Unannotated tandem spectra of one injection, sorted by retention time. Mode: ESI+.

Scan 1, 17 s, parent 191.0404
mz & relative abundance \\
80.948 & 1.000 \\
82.945 & 0.644 \\
191.040 & 0.244 \\
128.019 & 0.199 \\
90.977 & 0.059 \\
62.982 & 0.050 \\
173.030 & 0.044 \\

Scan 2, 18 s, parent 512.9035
mz & relative abundance \\
80.948 & 1.000 \\
216.923 & 0.720 \\
206.894 & 0.229 \\
135.003 & 0.224 \\
90.977 & 0.220 \\
96.922 & 0.192 \\
191.040 & 0.165 \\
220.068 & 0.145 \\
164.029 & 0.140 \\
98.919 & 0.110 \\

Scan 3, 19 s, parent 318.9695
mz & relative abundance \\
203.053 & 1.000 \\
80.948 & 0.639 \\
138.906 & 0.219 \\
204.056 & 0.076 \\

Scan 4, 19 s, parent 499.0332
mz & relative abundance \\
203.052 & 1.000 \\
80.948 & 0.348 \\
138.907 & 0.192 \\
204.056 & 0.076 \\

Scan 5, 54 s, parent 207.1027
mz & relative abundance \\
189.074 & 1.000 \\
147.064 & 0.522 \\
146.060 & 0.146 \\
190.076 & 0.112 \\
84.960 & 0.103 \\
145.084 & 0.091 \\
160.095 & 0.065 \\
119.069 & 0.047 \\
143.997 & 0.041 \\

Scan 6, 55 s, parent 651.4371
mz & relative abundance \\
261.055 & 1.000 \\
447.136 & 0.607 \\
188.071 & 0.404 \\
279.064 & 0.307 \\
430.107 & 0.167 \\
645.451 & 0.092 \\
286.880 & 0.091 \\
444.650 & 0.085 \\
238.983 & 0.073 \\
104.003 & 0.070 \\

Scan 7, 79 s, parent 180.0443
mz & relative abundance \\
105.034 & 1.000 \\
56.965 & 0.330 \\
97.991 & 0.168 \\
140.068 & 0.155 \\
116.002 & 0.096 \\
106.037 & 0.087 \\
139.982 & 0.070 \\
98.984 & 0.061 \\
137.082 & 0.048 \\

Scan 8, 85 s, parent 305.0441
mz & relative abundance \\
224.030 & 1.000 \\
254.034 & 0.531 \\
236.023 & 0.514 \\
70.029 & 0.476 \\
217.097 & 0.463 \\
189.102 & 0.315 \\
210.044 & 0.277 \\
245.092 & 0.272 \\
192.033 & 0.140 \\
172.076 & 0.127 \\

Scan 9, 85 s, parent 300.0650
mz & relative abundance \\
254.033 & 1.000 \\
236.023 & 0.895 \\
210.043 & 0.501 \\
105.034 & 0.219 \\
192.033 & 0.210 \\
255.037 & 0.081 \\
237.027 & 0.072 \\
234.025 & 0.064 \\
118.065 & 0.059 \\
211.047 & 0.053 \\

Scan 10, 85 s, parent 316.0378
mz & relative abundance \\
231.022 & 1.000 \\
105.033 & 0.769 \\
209.985 & 0.392 \\
208.006 & 0.365 \\
221.985 & 0.191 \\
227.996 & 0.182 \\
232.024 & 0.102 \\
106.037 & 0.067 \\
216.125 & 0.063 \\
232.983 & 0.063 \\

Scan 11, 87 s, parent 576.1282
mz & relative abundance \\
397.071 & 1.000 \\
254.033 & 0.877 \\
236.023 & 0.802 \\
210.044 & 0.782 \\
192.033 & 0.439 \\
415.081 & 0.311 \\
327.102 & 0.309 \\
105.034 & 0.222 \\
398.074 & 0.204 \\
438.097 & 0.123 \\

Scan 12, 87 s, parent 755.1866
mz & relative abundance \\
397.071 & 1.000 \\
236.023 & 0.532 \\
254.033 & 0.487 \\
210.044 & 0.419 \\
415.081 & 0.308 \\
327.101 & 0.206 \\
192.033 & 0.203 \\
398.074 & 0.196 \\
438.097 & 0.109 \\
259.038 & 0.067 \\

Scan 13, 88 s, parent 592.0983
mz & relative abundance \\
325.063 & 1.000 \\
118.065 & 0.508 \\
232.986 & 0.223 \\
343.076 & 0.216 \\
328.051 & 0.208 \\
208.006 & 0.199 \\
326.066 & 0.184 \\
105.033 & 0.154 \\
413.044 & 0.128 \\
340.050 & 0.109 \\

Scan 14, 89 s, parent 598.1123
mz & relative abundance \\
419.052 & 1.000 \\
258.005 & 0.669 \\
276.015 & 0.255 \\
420.054 & 0.248 \\
240.005 & 0.068 \\
259.009 & 0.053 \\
173.938 & 0.044 \\
277.017 & 0.044 \\

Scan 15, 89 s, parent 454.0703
mz & relative abundance \\
325.063 & 1.000 \\
118.065 & 0.426 \\
208.006 & 0.195 \\
326.066 & 0.187 \\
105.033 & 0.130 \\
343.075 & 0.107 \\
413.042 & 0.064 \\
268.041 & 0.061 \\

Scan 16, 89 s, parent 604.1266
mz & relative abundance \\
224.029 & 1.000 \\
425.071 & 0.240 \\
225.033 & 0.124 \\
224.050 & 0.056 \\
376.968 & 0.042 \\

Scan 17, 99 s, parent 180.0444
mz & relative abundance \\
105.034 & 1.000 \\
56.965 & 0.318 \\
140.068 & 0.269 \\
97.991 & 0.225 \\
116.002 & 0.088 \\
98.984 & 0.076 \\
106.037 & 0.065 \\
139.982 & 0.056 \\

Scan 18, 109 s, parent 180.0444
mz & relative abundance \\
105.034 & 1.000 \\
56.965 & 0.430 \\
140.068 & 0.383 \\
97.991 & 0.258 \\
116.002 & 0.114 \\
139.982 & 0.111 \\
98.984 & 0.108 \\
106.037 & 0.089 \\
139.018 & 0.070 \\

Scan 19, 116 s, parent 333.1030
mz & relative abundance \\
287.097 & 1.000 \\
87.977 & 0.136 \\
201.086 & 0.133 \\
244.092 & 0.128 \\
288.100 & 0.119 \\
90.977 & 0.108 \\

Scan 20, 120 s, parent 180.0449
mz & relative abundance \\
105.034 & 1.000 \\
56.965 & 0.542 \\
140.068 & 0.433 \\
97.991 & 0.409 \\
116.002 & 0.167 \\
98.984 & 0.156 \\
139.982 & 0.096 \\
106.037 & 0.072 \\
139.018 & 0.067 \\
113.964 & 0.061 \\

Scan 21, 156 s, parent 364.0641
mz & relative abundance \\
277.005 & 1.000 \\
300.021 & 0.659 \\
295.015 & 0.544 \\
213.044 & 0.511 \\
195.033 & 0.299 \\
318.031 & 0.280 \\
323.039 & 0.107 \\
57.070 & 0.105 \\
149.023 & 0.105 \\
258.994 & 0.104 \\

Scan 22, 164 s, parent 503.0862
mz & relative abundance \\
463.097 & 1.000 \\
299.058 & 0.743 \\
457.081 & 0.618 \\
317.070 & 0.312 \\
369.065 & 0.221 \\
340.085 & 0.219 \\
341.072 & 0.181 \\
458.082 & 0.160 \\
144.981 & 0.159 \\
397.061 & 0.154 \\

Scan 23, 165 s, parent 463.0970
mz & relative abundance \\
463.097 & 1.000 \\
287.064 & 0.322 \\
104.992 & 0.204 \\
116.992 & 0.080 \\
221.004 & 0.078 \\
132.987 & 0.075 \\
285.113 & 0.056 \\
62.982 & 0.044 \\
111.148 & 0.041 \\
139.075 & 0.041 \\

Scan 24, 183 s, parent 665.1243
mz & relative abundance \\
355.045 & 1.000 \\
311.080 & 0.373 \\
356.047 & 0.110 \\

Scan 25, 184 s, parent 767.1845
mz & relative abundance \\
333.062 & 1.000 \\
457.112 & 0.354 \\
334.068 & 0.103 \\
281.078 & 0.089 \\
727.761 & 0.064 \\
458.114 & 0.059 \\
355.044 & 0.054 \\
58.910 & 0.044 \\
281.144 & 0.044 \\

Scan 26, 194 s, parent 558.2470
mz & relative abundance \\
558.246 & 1.000 \\
142.939 & 0.179 \\
126.022 & 0.068 \\
543.517 & 0.054 \\
260.101 & 0.049 \\
127.897 & 0.045 \\

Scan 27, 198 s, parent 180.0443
mz & relative abundance \\
56.965 & 1.000 \\
140.068 & 0.826 \\
105.033 & 0.782 \\
97.991 & 0.574 \\
98.984 & 0.432 \\
116.002 & 0.252 \\
139.018 & 0.225 \\
74.097 & 0.078 \\
120.044 & 0.050 \\
106.037 & 0.048 \\

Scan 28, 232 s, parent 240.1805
mz & relative abundance \\
90.977 & 1.000 \\
158.964 & 0.126 \\
200.200 & 0.116 \\
195.123 & 0.049 \\

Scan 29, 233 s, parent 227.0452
mz & relative abundance \\
186.956 & 1.000 \\
186.019 & 0.998 \\
163.003 & 0.952 \\
163.940 & 0.729 \\
144.992 & 0.698 \\
84.960 & 0.668 \\
128.951 & 0.379 \\
181.951 & 0.360 \\
169.978 & 0.312 \\
90.977 & 0.309 \\

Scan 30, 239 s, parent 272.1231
mz & relative abundance \\
187.107 & 1.000 \\
231.097 & 0.593 \\
135.003 & 0.092 \\
83.060 & 0.084 \\
251.735 & 0.083 \\
272.124 & 0.075 \\
196.997 & 0.072 \\
188.111 & 0.071 \\
123.977 & 0.068 \\
163.003 & 0.066 \\

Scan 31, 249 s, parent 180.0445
mz & relative abundance \\
98.984 & 1.000 \\
105.034 & 0.932 \\
56.965 & 0.906 \\
140.068 & 0.487 \\
97.991 & 0.476 \\
139.018 & 0.284 \\
116.002 & 0.217 \\
139.988 & 0.105 \\
106.037 & 0.093 \\
120.015 & 0.050 \\

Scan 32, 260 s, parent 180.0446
mz & relative abundance \\
105.034 & 1.000 \\
56.965 & 0.933 \\
140.068 & 0.699 \\
98.984 & 0.600 \\
97.991 & 0.530 \\
139.018 & 0.285 \\
116.002 & 0.154 \\
139.988 & 0.150 \\
106.037 & 0.091 \\
128.951 & 0.082 \\

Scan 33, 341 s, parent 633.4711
mz & relative abundance \\
633.472 & 1.000 \\
353.230 & 0.283 \\
368.703 & 0.074 \\
241.111 & 0.069 \\
499.556 & 0.066 \\
198.897 & 0.064 \\
245.273 & 0.063 \\
256.233 & 0.060 \\

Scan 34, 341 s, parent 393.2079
mz & relative abundance \\
172.116 & 1.000 \\
393.210 & 0.836 \\
116.053 & 0.426 \\
57.070 & 0.337 \\
204.087 & 0.234 \\
59.991 & 0.065 \\
210.953 & 0.061 \\
372.791 & 0.053 \\
61.020 & 0.044 \\

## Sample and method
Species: Rattus norvegicus
Acquired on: Q Exactive
Preparation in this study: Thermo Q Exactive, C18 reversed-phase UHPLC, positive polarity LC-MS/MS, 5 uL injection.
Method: C18 RP-UHPLC, Q Exactive, positive mode
Material: plasma
